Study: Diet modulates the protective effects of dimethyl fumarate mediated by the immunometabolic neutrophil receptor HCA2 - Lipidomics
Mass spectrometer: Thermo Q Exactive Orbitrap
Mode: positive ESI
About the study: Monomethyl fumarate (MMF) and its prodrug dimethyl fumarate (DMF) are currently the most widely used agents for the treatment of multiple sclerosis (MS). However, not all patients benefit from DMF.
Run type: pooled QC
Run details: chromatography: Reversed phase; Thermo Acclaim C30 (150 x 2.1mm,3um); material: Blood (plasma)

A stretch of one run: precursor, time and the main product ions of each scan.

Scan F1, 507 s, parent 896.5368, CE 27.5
71.073: 2;
71.086: 1;
81.070: 2;
86.097: 27;
91.951: 3;
95.086: 2;
131.086: 1;
146.982: 38;
188.009: 1;
441.239: 1;
513.239: 4;
623.505: 13;
645.487: 100;
769.480: 28;
828.556: 12

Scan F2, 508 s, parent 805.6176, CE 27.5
86.097: 6;
91.949: 1;
104.107: 1;
125.000: 2;
146.982: 2;
184.074: 100;
622.487: 1

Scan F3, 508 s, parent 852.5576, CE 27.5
91.954: 17;
145.983: 5;
163.965: 5;
168.874: 4;
184.075: 12;
283.020: 100;
283.049: 6;
324.049: 6;
373.704: 6;
385.783: 5;
570.549: 12;
766.610: 5;
791.760: 5

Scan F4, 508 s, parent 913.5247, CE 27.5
86.097: 39;
91.950: 46;
114.113: 9;
146.982: 54;
200.173: 11;
282.254: 13;
608.107: 14;
645.489: 100;
767.156: 11;
769.481: 22;
828.536: 14

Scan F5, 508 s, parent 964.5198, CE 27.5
86.097: 21;
91.952: 29;
124.164: 8;
146.953: 6;
146.972: 7;
146.982: 32;
273.037: 7;
280.270: 7;
281.086: 7;
346.694: 8;
451.074: 7;
464.336: 7;
623.501: 12;
645.487: 100;
769.477: 33;
828.543: 14

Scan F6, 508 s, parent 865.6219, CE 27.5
90.987: 14;
91.952: 68;
172.206: 16;
184.074: 100;
236.872: 15;
296.890: 14;
526.216: 16;
568.546: 15;
681.642: 19

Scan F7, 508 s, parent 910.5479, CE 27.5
86.097: 24;
91.023: 10;
91.950: 51;
103.004: 11;
146.983: 23;
206.814: 11;
645.483: 100;
769.484: 23;
776.386: 12;
828.554: 15;
872.388: 13

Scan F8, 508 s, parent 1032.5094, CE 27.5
86.097: 38;
91.950: 96;
91.956: 21;
146.982: 58;
161.825: 19;
223.113: 22;
601.319: 25;
645.489: 100;
654.986: 25;
721.122: 25;
767.342: 24;
769.478: 49;
828.555: 45;
922.693: 27;
1014.339: 30

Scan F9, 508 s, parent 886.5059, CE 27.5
86.097: 18;
91.951: 100;
127.152: 9;
146.982: 30;
318.004: 11;
645.488: 76;
769.475: 28;
828.552: 20

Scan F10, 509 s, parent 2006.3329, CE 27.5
146.982: 11;
199.620: 5;
226.402: 6;
323.628: 6;
542.496: 8;
623.511: 12;
645.488: 100;
646.490: 31;
664.372: 7;
666.491: 12;
725.560: 12;
769.483: 24;
770.487: 11;
828.553: 31;
857.058: 9;
1167.275: 9

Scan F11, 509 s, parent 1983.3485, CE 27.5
154.609: 10;
154.663: 10;
163.375: 12;
184.074: 100;
303.933: 13;
353.396: 15;
362.789: 15;
542.495: 22;
645.487: 33;
646.492: 25;
769.487: 20;
1240.906: 22

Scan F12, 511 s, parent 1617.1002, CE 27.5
125.000: 6;
146.982: 14;
184.074: 100;
185.077: 16;
186.079: 6;
198.090: 8;
238.915: 4;
275.525: 4;
322.470: 6;
495.470: 6;
542.492: 34;
543.500: 7;
623.508: 11;
645.487: 73;
646.496: 16;
666.487: 33;
667.494: 12;
725.568: 7;
769.484: 29;
770.490: 11;
828.557: 22;
1283.148: 7

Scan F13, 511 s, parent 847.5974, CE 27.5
91.953: 100;
164.955: 48;
432.742: 35;
624.270: 36

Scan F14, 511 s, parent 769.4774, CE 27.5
65.009: 5;
80.905: 7;
91.951: 23;
146.982: 34;
159.984: 6;
184.074: 100;
185.077: 19;
262.887: 7;
274.827: 7;
335.132: 6;
478.166: 7;
530.181: 7;
596.275: 7;
645.483: 19;
645.581: 8

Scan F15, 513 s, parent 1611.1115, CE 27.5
135.025: 3;
138.390: 4;
146.982: 16;
154.523: 3;
184.074: 100;
233.226: 5;
357.588: 5;
542.492: 13;
621.491: 9;
645.487: 32;
646.495: 17;
745.482: 9;
769.474: 7;
770.496: 9;
804.919: 8;
881.338: 6;
1469.533: 9

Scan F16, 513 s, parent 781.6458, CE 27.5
58.066: 2;
86.097: 7;
91.946: 2;
91.952: 14;
124.151: 2;
125.001: 3;
184.074: 100;
185.078: 9;
212.105: 38;
452.212: 2;
504.523: 2;
548.169: 2;
742.994: 2

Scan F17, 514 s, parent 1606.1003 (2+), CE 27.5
353.841: 35;
375.171: 35;
542.498: 94;
593.474: 40;
645.488: 100;
646.487: 66;
666.490: 59;
725.562: 69;
742.035: 39;
769.490: 53;
829.555: 65;
1186.430: 39;
1508.457: 53;
1918.477: 43

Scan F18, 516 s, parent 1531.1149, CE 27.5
142.887: 2;
146.983: 19;
198.090: 7;
220.805: 2;
362.568: 3;
520.512: 4;
542.492: 100;
623.495: 5;
645.486: 65;
666.376: 4;
666.485: 79;
725.561: 33;
736.142: 3;
769.482: 24;
828.551: 16;
1050.256: 3;
1411.657: 3

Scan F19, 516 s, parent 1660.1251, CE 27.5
146.982: 27;
184.073: 3;
197.985: 3;
198.090: 4;
256.434: 3;
259.671: 3;
314.880: 3;
462.639: 4;
513.238: 5;
539.008: 4;
577.563: 4;
623.503: 9;
645.488: 89;
645.591: 6;
645.718: 4;
646.494: 5;
649.527: 6;
671.503: 100;
769.478: 38;
795.499: 31;
828.556: 20;
854.563: 17

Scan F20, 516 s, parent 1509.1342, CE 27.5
104.108: 2;
117.406: 1;
125.000: 3;
146.981: 1;
171.489: 1;
184.074: 100;
185.077: 6;
748.286: 1;
806.569: 1;
1098.596: 1;
1251.860: 1;
1265.498: 1

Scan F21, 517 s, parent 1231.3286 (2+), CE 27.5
198.089: 4;
312.756: 2;
348.007: 3;
420.228: 2;
513.241: 4;
542.941: 3;
577.566: 9;
623.507: 8;
645.380: 5;
645.487: 100;
646.489: 33;
647.489: 5;
666.483: 4;
701.559: 8;
760.634: 4;
769.481: 48;
770.481: 16;
828.553: 36;
829.553: 19;
1189.196: 3;
1233.116: 4;
1837.292: 3

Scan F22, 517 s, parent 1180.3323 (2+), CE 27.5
285.703: 5;
433.680: 6;
468.364: 6;
542.493: 73;
543.498: 19;
577.568: 15;
645.486: 100;
646.494: 20;
666.483: 71;
667.490: 16;
701.556: 11;
725.555: 36;
726.564: 12;
733.800: 6;
769.485: 53;
770.485: 19;
794.981: 6;
798.931: 7;
828.555: 42;
829.571: 8;
1267.701: 7;
2082.949: 8

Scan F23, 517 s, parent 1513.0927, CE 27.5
104.985: 2;
106.935: 2;
125.000: 5;
184.074: 100;
185.077: 8;
197.111: 2;
212.563: 2;
339.562: 2;
542.485: 2;
857.718: 2

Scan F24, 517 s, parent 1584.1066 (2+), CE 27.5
278.015: 10;
320.849: 12;
542.494: 27;
543.498: 15;
595.472: 24;
645.485: 100;
646.494: 36;
666.486: 42;
725.562: 25;
726.568: 21;
760.638: 13;
769.477: 55;
770.480: 24;
772.139: 13;
797.131: 14;
828.557: 52;
829.567: 27;
901.326: 13;
1027.460: 14;
1859.599: 14;
2544.873: 15;
2603.818: 15

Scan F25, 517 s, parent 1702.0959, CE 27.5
123.700: 5;
146.982: 15;
169.750: 6;
177.041: 7;
289.392: 8;
553.648: 11;
577.568: 11;
645.489: 100;
701.562: 15;
769.486: 51;
828.556: 25;
1312.775: 12

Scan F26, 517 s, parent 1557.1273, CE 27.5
125.439: 8;
144.863: 6;
146.982: 30;
176.878: 9;
178.214: 10;
238.063: 9;
315.264: 12;
443.629: 12;
542.493: 97;
543.493: 14;
577.566: 15;
666.488: 100;
671.507: 73;
725.556: 33;
795.495: 38;
854.585: 18;
1310.540: 14;
1333.263: 14

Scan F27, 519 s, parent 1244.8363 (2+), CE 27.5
182.854: 8;
251.194: 8;
293.093: 8;
411.618: 10;
419.230: 9;
462.188: 9;
522.377: 9;
577.565: 40;
645.487: 100;
646.492: 29;
671.502: 68;
672.509: 19;
701.561: 46;
702.563: 13;
760.635: 26;
769.477: 54;
770.487: 12;
795.495: 28;
796.499: 16;
828.556: 41;
854.566: 29;
2431.322: 12

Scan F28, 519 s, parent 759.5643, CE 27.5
64.061: 4;
76.060: 3;
86.097: 39;
91.953: 17;
146.982: 24;
184.074: 73;
185.078: 17;
186.078: 7;
241.730: 4;
502.165: 4;
576.558: 100;
641.723: 4;
700.551: 38

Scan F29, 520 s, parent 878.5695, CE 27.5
91.948: 100;
91.955: 95;
162.079: 23;
266.844: 29;
395.079: 25;
508.014: 38;
726.662: 31

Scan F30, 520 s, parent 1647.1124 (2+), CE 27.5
577.563: 100;
646.490: 80;
701.557: 99;
750.892: 44;
760.631: 77;
769.478: 74;
1937.842: 74;
2887.102: 75;
3006.453: 86

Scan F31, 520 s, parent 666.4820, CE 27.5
53.022: 21;
89.013: 27;
91.952: 100;
227.143: 28;
542.494: 74

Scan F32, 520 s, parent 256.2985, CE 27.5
52.006: 1;
52.964: 1;
54.952: 1;
60.081: 1;
91.951: 1;
99.126: 1;
137.024: 1;
256.301: 100

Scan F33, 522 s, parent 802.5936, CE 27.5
59.918: 2;
72.047: 2;
86.097: 4;
91.951: 16;
143.848: 2;
146.982: 3;
184.074: 100;
275.820: 2;
281.158: 2;
307.344: 2;
327.962: 2;
743.497: 2

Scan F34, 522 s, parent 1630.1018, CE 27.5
115.872: 7;
116.472: 7;
146.982: 16;
176.445: 10;
184.074: 100;
259.366: 12;
543.364: 12;
577.566: 13;
608.425: 13;
645.494: 23;
679.134: 13;
701.560: 18;
813.605: 15;
1599.828: 19

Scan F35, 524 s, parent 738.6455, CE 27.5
86.097: 4;
104.107: 1;
125.000: 1;
184.074: 100

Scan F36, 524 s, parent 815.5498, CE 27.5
86.097: 51;
90.997: 26;
91.951: 79;
113.905: 28;
146.982: 100;
184.074: 42;
209.825: 27;
632.506: 64;
756.510: 43;
778.841: 31

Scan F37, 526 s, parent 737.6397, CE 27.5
86.097: 4;
104.107: 1;
125.000: 1;
184.074: 100

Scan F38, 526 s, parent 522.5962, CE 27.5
58.066: 5;
91.953: 6;
99.006: 1;
184.073: 1;
522.599: 100

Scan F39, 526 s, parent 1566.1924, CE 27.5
121.005: 4;
127.265: 3;
146.982: 11;
184.074: 50;
185.077: 7;
192.932: 4;
198.088: 5;
249.326: 6;
281.010: 5;
289.611: 6;
538.639: 7;
577.564: 100;
645.487: 52;
701.557: 77;
760.633: 25;
769.486: 8;
828.548: 12;
1072.790: 8

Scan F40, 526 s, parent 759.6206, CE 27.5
64.062: 2;
86.097: 14;
91.950: 6;
91.956: 1;
146.982: 7;
184.074: 100;
185.077: 14;
536.569: 1;
576.558: 33;
700.550: 8

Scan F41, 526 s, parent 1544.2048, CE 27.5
177.200: 4;
184.074: 100;
197.037: 5;
199.201: 4;
450.037: 6;
577.575: 13;
701.560: 8;
702.570: 11;
1171.705: 8

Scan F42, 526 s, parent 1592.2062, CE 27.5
135.869: 6;
146.982: 20;
168.849: 7;
172.158: 9;
184.074: 14;
186.699: 9;
203.585: 8;
298.480: 10;
309.847: 10;
462.139: 10;
577.564: 100;
671.508: 39;
671.901: 14;
701.559: 78;
760.644: 15;
932.827: 12;
1110.433: 12;
1220.550: 14;
1233.813: 13;
1247.409: 14

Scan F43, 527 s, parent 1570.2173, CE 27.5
117.496: 6;
131.747: 6;
146.982: 14;
184.074: 100;
191.413: 7;
354.535: 9;
545.648: 12;
577.564: 18;
578.569: 12;
766.051: 11;
980.815: 11;
1067.607: 13;
1157.848: 12

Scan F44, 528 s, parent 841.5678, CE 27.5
91.950: 83;
91.955: 35;
96.915: 25;
115.128: 25;
121.914: 27;
184.074: 100;
316.145: 26;
771.730: 28

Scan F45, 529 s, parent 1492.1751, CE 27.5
146.982: 75;
164.839: 17;
184.074: 35;
239.900: 15;
487.088: 15;
571.468: 37;
577.567: 100;
578.568: 79;
695.464: 20;
701.555: 81;
702.552: 57;
755.545: 21;
760.625: 39;
761.630: 18;
1425.282: 17

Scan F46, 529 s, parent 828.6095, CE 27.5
67.055: 2;
71.073: 2;
79.054: 2;
81.070: 2;
85.101: 2;
86.097: 47;
91.055: 2;
91.951: 6;
93.070: 2;
95.086: 4;
131.086: 2;
146.982: 78;
164.993: 2;
184.074: 9;
441.241: 2;
513.238: 4;
577.565: 26;
623.504: 15;
645.487: 100;
701.559: 21;
760.628: 3;
769.481: 13

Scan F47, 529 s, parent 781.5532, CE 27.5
86.097: 11;
91.952: 9;
146.982: 25;
147.986: 1;
184.074: 100;
185.078: 3;
343.115: 1;
358.656: 1;
575.502: 2;
576.510: 3;
598.491: 11;
722.483: 2

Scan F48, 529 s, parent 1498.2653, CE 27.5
146.983: 23;
184.073: 100;
234.048: 16;
429.008: 17;
577.563: 64;
621.485: 16;
701.554: 62

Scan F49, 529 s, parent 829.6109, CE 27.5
58.983: 2;
67.055: 4;
83.086: 3;
86.097: 53;
87.100: 5;
91.951: 11;
98.957: 3;
146.982: 81;
164.994: 3;
184.073: 16;
285.093: 3;
514.249: 4;
577.566: 5;
578.572: 18;
624.504: 11;
645.487: 12;
646.491: 100;
702.566: 13;
770.480: 13;
774.302: 3

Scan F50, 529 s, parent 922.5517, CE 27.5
91.951: 79;
135.181: 17;
146.982: 39;
598.932: 22;
671.503: 100;
831.993: 21;
869.035: 22

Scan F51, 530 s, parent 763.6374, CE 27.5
86.097: 36;
91.950: 100;
122.936: 25;
184.075: 51;
251.055: 28;
385.341: 30;
522.612: 38;
578.564: 33;
579.571: 38;
580.575: 84;
623.494: 34

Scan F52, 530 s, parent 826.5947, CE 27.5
86.097: 5;
90.877: 3;
91.949: 11;
125.001: 3;
184.074: 100;
203.018: 4;
210.112: 3;
367.847: 4

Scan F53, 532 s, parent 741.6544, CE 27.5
86.097: 5;
91.950: 10;
184.074: 100;
185.077: 35;
186.079: 21;
388.397: 3

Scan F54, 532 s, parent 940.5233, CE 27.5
69.970: 18;
86.097: 28;
91.948: 40;
91.954: 52;
146.982: 54;
198.062: 22;
201.131: 23;
221.013: 19;
318.847: 21;
410.857: 20;
621.490: 100;
745.478: 22;
865.880: 26

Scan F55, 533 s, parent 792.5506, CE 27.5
86.097: 4;
91.954: 1;
125.001: 1;
184.074: 100

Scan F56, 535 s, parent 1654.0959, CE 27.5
122.585: 5;
124.431: 5;
137.718: 6;
146.982: 28;
152.928: 7;
190.110: 8;
198.088: 7;
233.053: 7;
280.128: 8;
286.683: 9;
374.441: 8;
621.489: 100;
622.489: 46;
745.477: 48;
746.483: 35;
804.552: 47;
805.559: 13;
1565.097: 12

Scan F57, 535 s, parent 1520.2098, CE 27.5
108.722: 2;
125.000: 3;
139.169: 2;
184.074: 100;
185.077: 5;
201.250: 2;
237.844: 2;
280.716: 2;
500.181: 2;
508.338: 2;
573.333: 2;
1420.363: 3

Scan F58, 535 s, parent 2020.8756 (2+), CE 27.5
460.609: 9;
469.513: 9;
551.300: 11;
599.510: 9;
621.488: 100;
622.492: 32;
623.496: 13;
630.428: 9;
689.488: 12;
745.480: 78;
746.490: 20;
747.492: 12;
804.555: 92;
805.554: 41;
1587.113: 12;
3725.763: 13

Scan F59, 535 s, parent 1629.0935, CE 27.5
114.870: 10;
146.982: 31;
151.245: 10;
159.827: 12;
180.101: 12;
206.168: 14;
445.139: 20;
484.034: 18;
621.492: 100;
622.495: 39;
732.351: 17;
745.482: 48;
804.552: 38;
805.556: 27;
1230.576: 21

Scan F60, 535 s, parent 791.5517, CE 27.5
91.949: 94;
91.955: 79;
95.086: 42;
116.039: 45;
184.074: 100;
295.776: 46;
314.996: 39;
608.811: 44;
650.518: 76

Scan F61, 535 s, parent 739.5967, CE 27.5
86.097: 3;
125.000: 1;
184.074: 100;
185.077: 12

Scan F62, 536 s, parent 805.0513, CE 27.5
57.070: 3;
67.055: 2;
69.054: 4;
71.073: 1;
71.086: 3;
81.070: 2;
86.097: 45;
91.949: 3;
95.086: 3;
119.086: 2;
146.982: 100;
184.074: 2;
313.275: 10;
314.278: 2;
441.241: 2;
489.240: 6;
599.505: 8;
600.505: 3;
621.487: 78;
622.491: 24;
745.477: 10;
746.480: 2

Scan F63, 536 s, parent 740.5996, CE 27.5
60.081: 1;
86.097: 4;
91.953: 2;
125.000: 1;
184.074: 100;
185.078: 23;
186.079: 8
